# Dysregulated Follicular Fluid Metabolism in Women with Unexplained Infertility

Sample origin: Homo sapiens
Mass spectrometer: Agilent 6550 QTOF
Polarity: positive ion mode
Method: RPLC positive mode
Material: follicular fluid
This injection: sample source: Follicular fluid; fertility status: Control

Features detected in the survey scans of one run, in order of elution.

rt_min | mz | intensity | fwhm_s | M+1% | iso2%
7.98 | 456.320 | 3.5e3 | 25 | - | -
7.98 | 393.265 | 3.4e3 | 51 | - | -
7.98 | 301.288 | 3.2e3 | 14 | - | -
7.98 | 341.173 | 3.2e3 | 25 | - | -
7.98 | 302.216 | 3.1e3 | 17 | - | -
7.98 | 207.099 | 2.9e3 | 25 | - | -
7.98 | 459.269 | 2.5e3 | 24 | - | -
8.04 | 346.326 | 1.4e4 | 38 | 22 | -
8.04 | 379.299 | 1.3e4 | 34 | 30 | -
8.04 | 429.294 | 1.1e4 | 45 | - | -
8.04 | 492.258 | 9.4e3 | 28 | - | -
8.04 | 457.323 | 9.4e3 | 60 | - | -
8.04 | 580.273 | 5.6e3 | 34 | - | -
8.04 | 235.202 | 5.6e3 | 53 | - | -
8.04 | 364.279 | 4.9e3 | 45 | - | -
8.04 | 448.221 | 4.5e3 | 24 | - | -
8.04 | 488.293 | 4.4e3 | 41 | - | -
8.04 | 478.232 | 3.9e3 | 31 | - | -
8.04 | 405.222 | 3.6e3 | 21 | - | -
8.04 | 386.203 | 3.6e3 | 18 | - | -
8.04 | 548.326 | 3.3e3 | 21 | - | -
8.04 | 137.130 | 3.3e3 | 55 | - | -
8.04 | 213.034 | 3.2e3 | 27 | - | -
8.04 | 422.250 | 3.1e3 | 14 | - | -
8.04 | 384.264 | 2.7e3 | 18 | - | -
8.04 | 191.176 | 2.7e3 | 114 | - | -
8.11 | 424.356 | 1.2e4 | 28 | 27 | -
8.11 | 384.306 | 1.1e4 | 40 | - | -
8.11 | 282.275 | 8.9e3 | 47 | - | -
8.11 | 311.180 | 8.7e3 | 17 | - | -
8.11 | 175.013 | 7.2e3 | 31 | - | -
8.11 | 546.326 | 6.7e3 | 21 | - | -
8.11 | 133.099 | 6.2e3 | 173 | - | -
8.11 | 272.290 | 4.8e3 | 42 | - | -
8.11 | 427.208 | 4.4e3 | 24 | - | -
8.11 | 376.279 | 4.4e3 | 77 | - | -
8.11 | 345.183 | 4.2e3 | 20 | - | -
8.11 | 480.397 | 3.7e3 | 35 | - | -
8.11 | 539.277 | 3.6e3 | 52 | - | -
8.11 | 405.255 | 3.5e3 | 14 | - | -
8.11 | 576.350 | 3.4e3 | 14 | - | -
8.11 | 217.192 | 3.3e3 | 44 | - | -
8.11 | 189.124 | 2.9e3 | 68 | - | -
8.11 | 177.088 | 2.7e3 | 17 | - | -
8.11 | 163.146 | 2.5e3 | 56 | - | -
8.16 | 295.222 | 1.5e4 | 44 | 26 | -
8.16 | 277.212 | 1.2e4 | 47 | 26 | -
8.16 | 450.286 | 1.1e4 | 34 | - | -
8.16 | 355.198 | 1.0e4 | 36 | - | -
8.16 | 754.471 | 9.6e3 | 14 | - | -
8.16 | 562.339 | 6.6e3 | 30 | - | -
8.16 | 548.243 | 6.2e3 | 21 | - | -
8.16 | 436.290 | 5.5e3 | 26 | - | -
8.16 | 259.202 | 5.0e3 | 33 | - | -
8.16 | 537.279 | 4.7e3 | 53 | - | -
8.16 | 193.155 | 4.7e3 | 57 | - | -
8.16 | 370.234 | 4.7e3 | 24 | - | -
8.16 | 453.292 | 3.7e3 | 84 | - | -
8.16 | 542.226 | 3.6e3 | 21 | - | -
8.16 | 431.216 | 3.6e3 | 65 | - | -
8.16 | 293.241 | 2.9e3 | 55 | - | -
8.16 | 421.288 | 2.7e3 | 14 | - | -
8.22 | 269.186 | 1.4e4 | 30 | - | -
8.22 | 319.222 | 1.3e4 | 44 | 21 | -
8.22 | 400.255 | 8.6e3 | 40 | - | -
8.22 | 243.171 | 8.3e3 | 30 | - | -
8.22 | 435.284 | 8.0e3 | 37 | - | -
8.22 | 284.290 | 8.0e3 | 43 | - | -
8.22 | 339.204 | 7.2e3 | 23 | - | -
8.22 | 179.140 | 7.0e3 | 55 | - | -
8.22 | 584.351 | 6.5e3 | 16 | - | -
8.22 | 242.280 | 6.2e3 | 90 | - | -
8.22 | 175.109 | 6.0e3 | 39 | - | -
8.22 | 251.196 | 5.9e3 | 51 | - | -
8.22 | 451.295 | 5.6e3 | 16 | - | -
8.22 | 147.114 | 5.4e3 | 98 | - | -
8.22 | 586.826 | 5.3e3 | 13 | - | -
8.22 | 585.333 | 4.8e3 | 65 | - | -
8.22 | 536.322 | 4.6e3 | 50 | - | -
8.22 | 343.220 | 4.5e3 | 50 | - | -
8.22 | 329.166 | 4.2e3 | 27 | - | -
8.22 | 388.336 | 4.1e3 | 27 | - | -
8.22 | 334.304 | 4.0e3 | 14 | - | -
8.22 | 442.252 | 3.9e3 | 26 | - | -
8.22 | 253.628 | 3.9e3 | 17 | - | -
8.22 | 583.369 | 3.5e3 | 28 | - | -
8.22 | 552.309 | 2.9e3 | 48 | - | -
8.22 | 382.290 | 2.7e3 | 78 | - | -
8.28 | 352.315 | 1.3e4 | 36 | 25 | -
8.28 | 303.228 | 1.1e4 | 67 | 24 | -
8.28 | 286.306 | 1.1e4 | 25 | - | -
8.28 | 492.301 | 9.6e3 | 43 | - | -
8.28 | 363.215 | 9.5e3 | 26 | - | -
8.28 | 325.225 | 9.5e3 | 23 | - | -
8.28 | 433.325 | 9.4e3 | 51 | - | -
8.28 | 408.268 | 7.8e3 | 16 | - | -
8.28 | 340.280 | 6.1e3 | 36 | - | -
8.28 | 352.243 | 5.9e3 | 27 | - | -
8.28 | 452.276 | 5.4e3 | 21 | - | -
8.28 | 427.281 | 4.9e3 | 41 | - | -
